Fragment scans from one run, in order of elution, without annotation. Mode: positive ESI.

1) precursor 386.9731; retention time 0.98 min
```text
59.063 [10%]
342.819 [10%]
343.008 [10%]
386.970 [95%]
386.975 [100%]
```

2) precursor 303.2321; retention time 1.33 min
```text
179.111 [11%]
189.162 [11%]
220.968 [11%]
261.915 [6%]
262.040 [6%]
263.197 [6%]
267.210 [6%]
274.305 [6%]
285.230 [11%]
303.235 [100%]
```

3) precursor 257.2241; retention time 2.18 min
```text
59.065 [50%]
196.917 [100%]
240.148 [100%]
257.226 [100%]
```

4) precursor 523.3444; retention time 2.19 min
```text
59.064 [5%]
184.072 [11%]
185.070 [11%]
186.075 [17%]
359.287 [5%]
376.297 [5%]
383.214 [5%]
436.338 [5%]
523.340 [67%]
523.350 [100%]
```

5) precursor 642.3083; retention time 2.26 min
```text
104.112 [3%]
582.278 [7%]
642.303 [75%]
642.317 [100%]
```

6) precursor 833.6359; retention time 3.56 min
```text
833.497 [4%]
833.521 [6%]
833.554 [6%]
833.579 [4%]
833.603 [30%]
833.611 [50%]
833.623 [100%]
833.636 [54%]
833.660 [47%]
833.672 [15%]
```

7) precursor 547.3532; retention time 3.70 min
```text
85.105 [6%]
97.105 [6%]
461.000 [6%]
465.122 [6%]
467.233 [6%]
485.890 [6%]
487.239 [6%]
488.241 [6%]
488.279 [12%]
547.355 [100%]
```

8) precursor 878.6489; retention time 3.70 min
```text
177.108 [5%]
861.648 [10%]
870.000 [5%]
875.882 [5%]
878.657 [100%]
```

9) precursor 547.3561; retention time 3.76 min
```text
203.783 [5%]
300.897 [5%]
356.049 [5%]
462.855 [5%]
485.267 [5%]
485.796 [5%]
487.214 [5%]
488.275 [5%]
488.303 [10%]
547.361 [100%]
```

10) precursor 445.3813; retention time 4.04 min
```text
59.064 [39%]
59.069 [30%]
341.013 [18%]
429.088 [18%]
445.381 [100%]
```

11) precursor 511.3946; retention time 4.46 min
```text
82.992 [5%]
104.107 [5%]
409.940 [5%]
426.070 [5%]
429.243 [5%]
449.175 [5%]
451.034 [5%]
451.091 [5%]
453.338 [10%]
511.393 [100%]
```

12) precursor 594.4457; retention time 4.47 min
```text
173.128 [5%]
577.488 [16%]
585.909 [16%]
585.953 [10%]
594.445 [100%]
```

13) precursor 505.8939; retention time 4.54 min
```text
497.362 [10%]
505.887 [100%]
505.900 [40%]
```

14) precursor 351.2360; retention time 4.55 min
```text
59.062 [50%]
334.299 [50%]
351.233 [75%]
351.241 [100%]
```

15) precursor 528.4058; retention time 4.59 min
```text
133.085 [5%]
141.122 [5%]
385.228 [11%]
519.879 [17%]
528.399 [100%]
```

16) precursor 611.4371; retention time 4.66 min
```text
418.377 [38%]
558.385 [24%]
611.435 [100%]
```

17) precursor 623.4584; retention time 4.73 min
```text
59.062 [14%]
161.122 [5%]
226.271 [5%]
474.004 [5%]
480.096 [5%]
614.943 [5%]
623.455 [100%]
```

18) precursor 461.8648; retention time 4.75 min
```text
429.085 [21%]
429.091 [21%]
445.110 [47%]
445.116 [63%]
445.122 [100%]
445.131 [26%]
445.145 [21%]
453.351 [21%]
453.357 [21%]
461.862 [31%]
```

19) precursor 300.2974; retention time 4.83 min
```text
89.059 [14%]
133.083 [9%]
177.112 [9%]
240.985 [14%]
283.163 [27%]
283.167 [50%]
283.177 [100%]
283.184 [27%]
283.201 [14%]
283.229 [9%]
```

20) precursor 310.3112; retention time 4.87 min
```text
97.103 [6%]
163.146 [6%]
191.180 [6%]
205.195 [6%]
225.199 [6%]
293.187 [9%]
293.204 [6%]
293.282 [12%]
310.307 [66%]
310.315 [100%]
```

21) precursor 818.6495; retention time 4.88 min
```text
818.508 [10%]
818.581 [26%]
818.597 [43%]
818.605 [21%]
818.618 [63%]
818.626 [63%]
818.638 [74%]
818.654 [100%]
818.662 [53%]
818.674 [42%]
```

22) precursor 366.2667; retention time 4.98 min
```text
59.062 [5%]
88.108 [42%]
88.111 [84%]
88.113 [100%]
88.116 [100%]
279.078 [10%]
349.294 [10%]
366.263 [98%]
```

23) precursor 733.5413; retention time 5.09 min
```text
59.062 [5%]
565.259 [5%]
672.001 [5%]
672.686 [5%]
672.870 [5%]
673.871 [5%]
673.962 [5%]
685.544 [5%]
733.541 [100%]
733.549 [84%]
```

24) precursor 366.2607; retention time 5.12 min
```text
88.111 [100%]
88.115 [63%]
88.118 [63%]
88.120 [54%]
279.088 [9%]
349.284 [9%]
366.258 [98%]
```

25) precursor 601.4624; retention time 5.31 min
```text
59.065 [12%]
601.465 [100%]
```

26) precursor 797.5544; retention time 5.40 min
```text
779.500 [15%]
779.536 [29%]
779.559 [20%]
780.546 [10%]
797.548 [100%]
797.560 [64%]
```

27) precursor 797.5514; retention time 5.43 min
```text
184.078 [8%]
779.512 [16%]
779.520 [25%]
779.531 [41%]
779.539 [41%]
779.555 [33%]
797.548 [100%]
```

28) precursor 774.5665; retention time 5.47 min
```text
756.544 [75%]
756.560 [100%]
756.579 [42%]
756.591 [15%]
774.566 [81%]
774.578 [75%]
```

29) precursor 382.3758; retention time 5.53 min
```text
59.065 [28%]
382.375 [100%]
```

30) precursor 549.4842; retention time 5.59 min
```text
540.905 [55%]
541.418 [34%]
549.482 [100%]
```

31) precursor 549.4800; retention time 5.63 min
```text
540.892 [25%]
541.401 [25%]
549.479 [100%]
```

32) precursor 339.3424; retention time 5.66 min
```text
59.058 [50%]
222.231 [100%]
304.302 [100%]
322.317 [100%]
```

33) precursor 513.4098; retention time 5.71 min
```text
224.882 [6%]
320.270 [6%]
431.222 [11%]
453.171 [6%]
454.947 [6%]
504.871 [11%]
505.366 [11%]
513.402 [100%]
513.412 [76%]
```

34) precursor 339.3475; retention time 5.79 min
```text
59.062 [18%]
256.943 [11%]
304.311 [11%]
322.313 [11%]
339.347 [100%]
```

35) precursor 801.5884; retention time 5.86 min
```text
184.074 [5%]
783.537 [17%]
783.557 [39%]
783.565 [39%]
783.573 [61%]
783.585 [33%]
783.596 [28%]
801.587 [89%]
801.595 [100%]
```

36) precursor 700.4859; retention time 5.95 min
```text
700.418 [15%]
700.475 [40%]
700.486 [35%]
700.497 [55%]
700.512 [35%]
700.523 [25%]
700.538 [65%]
700.553 [100%]
700.561 [65%]
700.587 [30%]
```

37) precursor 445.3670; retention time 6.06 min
```text
59.061 [40%]
59.065 [50%]
319.229 [20%]
341.011 [20%]
428.360 [20%]
429.077 [20%]
445.363 [100%]
445.369 [80%]
```

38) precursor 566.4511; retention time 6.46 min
```text
104.105 [8%]
566.450 [100%]
```

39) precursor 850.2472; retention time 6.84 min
```text
832.602 [13%]
850.245 [91%]
850.253 [100%]
```

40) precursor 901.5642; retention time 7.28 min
```text
624.478 [12%]
624.489 [29%]
624.496 [29%]
624.507 [43%]
624.524 [26%]
884.530 [33%]
884.551 [16%]
901.558 [100%]
901.566 [62%]
901.575 [54%]
```

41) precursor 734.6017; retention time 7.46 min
```text
675.551 [17%]
676.514 [28%]
676.528 [89%]
676.536 [100%]
676.547 [72%]
676.554 [67%]
676.561 [72%]
676.583 [28%]
734.597 [61%]
734.609 [55%]
```

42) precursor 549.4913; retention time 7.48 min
```text
540.886 [13%]
540.922 [13%]
541.411 [13%]
549.486 [100%]
549.496 [73%]
```

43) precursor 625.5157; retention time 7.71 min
```text
273.183 [4%]
281.057 [4%]
551.766 [4%]
563.815 [4%]
565.894 [4%]
566.190 [4%]
567.438 [4%]
575.496 [4%]
625.509 [100%]
625.520 [88%]
```

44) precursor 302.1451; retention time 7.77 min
```text
57.075 [3%]
59.066 [3%]
163.068 [5%]
215.164 [3%]
216.985 [3%]
284.956 [5%]
285.180 [5%]
285.280 [5%]
302.144 [100%]
302.148 [67%]
```

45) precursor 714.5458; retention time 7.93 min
```text
184.072 [8%]
386.002 [4%]
573.478 [4%]
608.827 [4%]
626.878 [4%]
627.016 [4%]
627.334 [4%]
714.536 [100%]
714.547 [55%]
714.555 [50%]
```

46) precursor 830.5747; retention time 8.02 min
```text
570.535 [32%]
570.542 [37%]
570.556 [34%]
570.562 [18%]
830.563 [100%]
830.579 [85%]
830.587 [69%]
```

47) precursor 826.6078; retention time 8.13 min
```text
768.521 [25%]
768.533 [37%]
768.545 [37%]
768.556 [54%]
768.564 [25%]
768.572 [21%]
826.596 [58%]
826.608 [100%]
```

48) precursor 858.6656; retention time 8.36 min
```text
800.581 [38%]
800.589 [33%]
800.601 [100%]
800.609 [71%]
800.625 [62%]
858.669 [50%]
858.677 [58%]
```

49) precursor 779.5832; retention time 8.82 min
```text
184.071 [5%]
706.512 [11%]
706.542 [11%]
706.565 [17%]
779.577 [100%]
779.593 [78%]
```

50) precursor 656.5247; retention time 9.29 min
```text
129.052 [4%]
337.268 [13%]
337.279 [22%]
639.491 [17%]
656.524 [100%]
```

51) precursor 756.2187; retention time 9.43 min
```text
184.078 [100%]
185.071 [100%]
751.565 [100%]
754.512 [100%]
```

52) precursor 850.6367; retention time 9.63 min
```text
792.535 [17%]
792.550 [25%]
792.558 [54%]
792.570 [46%]
792.578 [100%]
792.586 [62%]
792.602 [92%]
850.632 [79%]
850.640 [67%]
850.648 [96%]
```

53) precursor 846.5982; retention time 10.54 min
```text
744.583 [16%]
834.569 [10%]
835.586 [16%]
836.603 [21%]
836.616 [16%]
846.592 [100%]
```

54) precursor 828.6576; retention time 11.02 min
```text
770.594 [93%]
770.606 [100%]
770.618 [82%]
811.594 [27%]
811.610 [27%]
811.618 [30%]
828.648 [91%]
828.656 [65%]
828.665 [69%]
```

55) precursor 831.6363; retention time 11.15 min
```text
773.617 [13%]
831.632 [100%]
831.644 [81%]
```

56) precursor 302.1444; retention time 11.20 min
```text
88.111 [5%]
103.128 [2%]
285.220 [5%]
285.253 [5%]
302.143 [85%]
302.147 [100%]
```

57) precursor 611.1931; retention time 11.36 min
```text
205.191 [5%]
355.061 [10%]
356.068 [10%]
611.192 [84%]
611.199 [100%]
```

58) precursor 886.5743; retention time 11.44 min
```text
786.575 [12%]
805.574 [12%]
842.529 [19%]
842.553 [25%]
842.561 [31%]
842.574 [19%]
886.565 [100%]
886.586 [74%]
```

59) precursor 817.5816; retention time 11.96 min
```text
262.986 [7%]
673.753 [7%]
776.525 [7%]
817.571 [46%]
817.583 [100%]
```

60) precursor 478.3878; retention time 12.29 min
```text
59.059 [5%]
88.112 [40%]
88.115 [70%]
88.125 [15%]
478.388 [100%]
```

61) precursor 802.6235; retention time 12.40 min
```text
184.078 [5%]
710.737 [5%]
802.623 [75%]
802.635 [100%]
```

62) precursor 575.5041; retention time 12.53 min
```text
59.060 [3%]
575.496 [100%]
575.506 [64%]
575.513 [60%]
```

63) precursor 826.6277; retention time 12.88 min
```text
184.071 [15%]
766.495 [15%]
766.510 [37%]
811.640 [15%]
826.626 [100%]
826.634 [93%]
```

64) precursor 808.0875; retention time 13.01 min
```text
807.623 [28%]
807.663 [37%]
808.052 [28%]
808.084 [82%]
808.096 [100%]
808.109 [63%]
808.121 [37%]
808.141 [46%]
808.575 [83%]
808.587 [37%]
```

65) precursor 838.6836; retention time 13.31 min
```text
184.070 [18%]
838.681 [96%]
838.689 [100%]
```

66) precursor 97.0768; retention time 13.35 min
```text
55.055 [3%]
55.061 [5%]
56.049 [5%]
56.060 [5%]
70.063 [3%]
70.074 [3%]
80.046 [3%]
82.054 [3%]
97.077 [92%]
97.080 [100%]
```

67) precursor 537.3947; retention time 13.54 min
```text
504.114 [14%]
520.126 [14%]
537.387 [100%]
537.400 [60%]
```

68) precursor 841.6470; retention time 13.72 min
```text
178.116 [4%]
813.674 [13%]
841.650 [100%]
```

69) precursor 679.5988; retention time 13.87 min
```text
59.064 [17%]
679.599 [79%]
679.607 [100%]
```

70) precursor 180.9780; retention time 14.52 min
```text
98.974 [16%]
98.978 [26%]
140.000 [53%]
140.006 [21%]
163.995 [16%]
180.980 [100%]
```

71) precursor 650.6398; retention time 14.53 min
```text
614.603 [11%]
630.601 [11%]
632.611 [47%]
632.621 [76%]
632.653 [24%]
650.634 [82%]
650.644 [100%]
```

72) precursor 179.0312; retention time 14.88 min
```text
103.956 [10%]
120.056 [10%]
120.971 [10%]
120.974 [37%]
120.979 [16%]
137.999 [31%]
138.002 [42%]
161.996 [16%]
179.027 [47%]
179.033 [100%]
```

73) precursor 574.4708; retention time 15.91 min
```text
59.063 [18%]
279.154 [9%]
413.265 [9%]
574.466 [100%]
574.473 [55%]
```

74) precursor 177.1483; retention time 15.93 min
```text
59.050 [45%]
101.092 [23%]
101.098 [36%]
101.100 [18%]
149.021 [23%]
159.979 [4%]
175.029 [4%]
177.146 [100%]
```

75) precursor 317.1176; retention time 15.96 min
```text
256.967 [11%]
300.289 [11%]
317.119 [100%]
```

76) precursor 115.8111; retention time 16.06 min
```text
72.082 [5%]
74.098 [100%]
```

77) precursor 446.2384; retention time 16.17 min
```text
59.059 [8%]
301.142 [8%]
342.013 [8%]
405.234 [8%]
446.237 [100%]
446.243 [60%]
```

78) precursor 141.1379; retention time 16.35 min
```text
71.047 [5%]
71.066 [5%]
84.080 [15%]
95.088 [5%]
99.061 [15%]
99.969 [5%]
113.090 [10%]
141.134 [40%]
141.137 [40%]
141.141 [100%]
```

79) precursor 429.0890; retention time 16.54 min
```text
173.035 [65%]
346.990 [65%]
384.953 [65%]
429.091 [100%]
```

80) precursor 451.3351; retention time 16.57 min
```text
59.063 [53%]
451.331 [80%]
451.337 [100%]
```

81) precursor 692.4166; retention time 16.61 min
```text
301.144 [30%]
302.143 [16%]
413.262 [28%]
413.271 [36%]
414.256 [25%]
414.265 [28%]
414.277 [20%]
414.282 [20%]
692.415 [63%]
692.426 [100%]
```

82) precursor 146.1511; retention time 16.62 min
```text
55.056 [5%]
58.068 [5%]
60.043 [5%]
60.090 [5%]
75.936 [5%]
86.092 [5%]
88.051 [5%]
90.087 [5%]
90.094 [5%]
146.151 [100%]
```

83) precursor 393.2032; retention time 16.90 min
```text
114.135 [10%]
149.020 [10%]
149.023 [15%]
150.027 [15%]
167.035 [10%]
169.046 [10%]
281.155 [10%]
393.203 [100%]
```

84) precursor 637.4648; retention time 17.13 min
```text
637.285 [48%]
637.296 [74%]
637.307 [94%]
637.318 [83%]
637.460 [74%]
637.474 [100%]
637.482 [78%]
637.492 [57%]
637.521 [52%]
637.539 [57%]
```

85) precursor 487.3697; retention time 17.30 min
```text
429.255 [43%]
429.263 [75%]
429.278 [100%]
487.367 [100%]
```

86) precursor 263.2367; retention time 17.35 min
```text
104.993 [100%]
263.236 [100%]
```

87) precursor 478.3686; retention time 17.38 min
```text
88.108 [19%]
88.111 [100%]
88.115 [42%]
88.119 [16%]
297.220 [6%]
357.146 [6%]
371.095 [6%]
405.288 [6%]
478.373 [71%]
```

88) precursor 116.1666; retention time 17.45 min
```text
72.082 [5%]
74.099 [100%]
```

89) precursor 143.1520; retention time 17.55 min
```text
58.066 [5%]
59.063 [10%]
84.077 [16%]
84.081 [16%]
101.105 [10%]
101.108 [26%]
101.111 [21%]
143.150 [100%]
143.154 [90%]
```

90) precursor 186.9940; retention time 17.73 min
```text
88.024 [16%]
104.993 [21%]
127.953 [16%]
127.958 [31%]
145.099 [16%]
169.965 [100%]
186.996 [90%]
```

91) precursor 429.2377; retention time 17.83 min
```text
59.063 [14%]
173.031 [14%]
370.953 [14%]
429.237 [100%]
```

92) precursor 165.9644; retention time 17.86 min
```text
80.949 [14%]
121.969 [11%]
121.977 [14%]
124.933 [11%]
124.936 [14%]
124.939 [14%]
124.944 [11%]
152.944 [21%]
165.964 [93%]
165.968 [100%]
```

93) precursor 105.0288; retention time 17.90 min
```text
50.030 [3%]
61.005 [3%]
62.984 [6%]
64.018 [3%]
76.954 [3%]
77.015 [3%]
77.038 [3%]
105.030 [100%]
```

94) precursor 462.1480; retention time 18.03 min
```text
341.015 [14%]
429.085 [33%]
445.097 [29%]
445.112 [62%]
445.118 [100%]
445.124 [62%]
445.136 [38%]
462.144 [86%]
462.150 [76%]
```

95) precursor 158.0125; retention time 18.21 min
```text
54.985 [5%]
98.974 [78%]
98.978 [50%]
98.981 [33%]
98.985 [17%]
158.011 [100%]
158.016 [45%]
```

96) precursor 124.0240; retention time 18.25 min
```text
77.091 [16%]
82.996 [100%]
82.999 [33%]
83.003 [67%]
83.059 [16%]
83.067 [33%]
96.081 [16%]
111.001 [33%]
124.021 [100%]
124.024 [100%]
```

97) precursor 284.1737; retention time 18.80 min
```text
88.113 [58%]
239.137 [58%]
239.144 [71%]
239.152 [71%]
267.177 [58%]
284.176 [100%]
```

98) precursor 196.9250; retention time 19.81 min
```text
74.095 [24%]
137.903 [49%]
152.923 [49%]
152.930 [76%]
155.084 [76%]
196.923 [100%]
```

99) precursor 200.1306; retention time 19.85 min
```text
98.971 [55%]
98.975 [100%]
98.980 [67%]
139.997 [28%]
140.000 [45%]
140.003 [67%]
158.993 [39%]
158.998 [55%]
159.029 [33%]
159.034 [28%]
```

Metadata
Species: Homo sapiens
Preparation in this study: Plasma lipid extraction; UPLC (ACQUITY H-Class) coupled to TripleTOF 5600 mass spectrometer.
Material: plasma
Study: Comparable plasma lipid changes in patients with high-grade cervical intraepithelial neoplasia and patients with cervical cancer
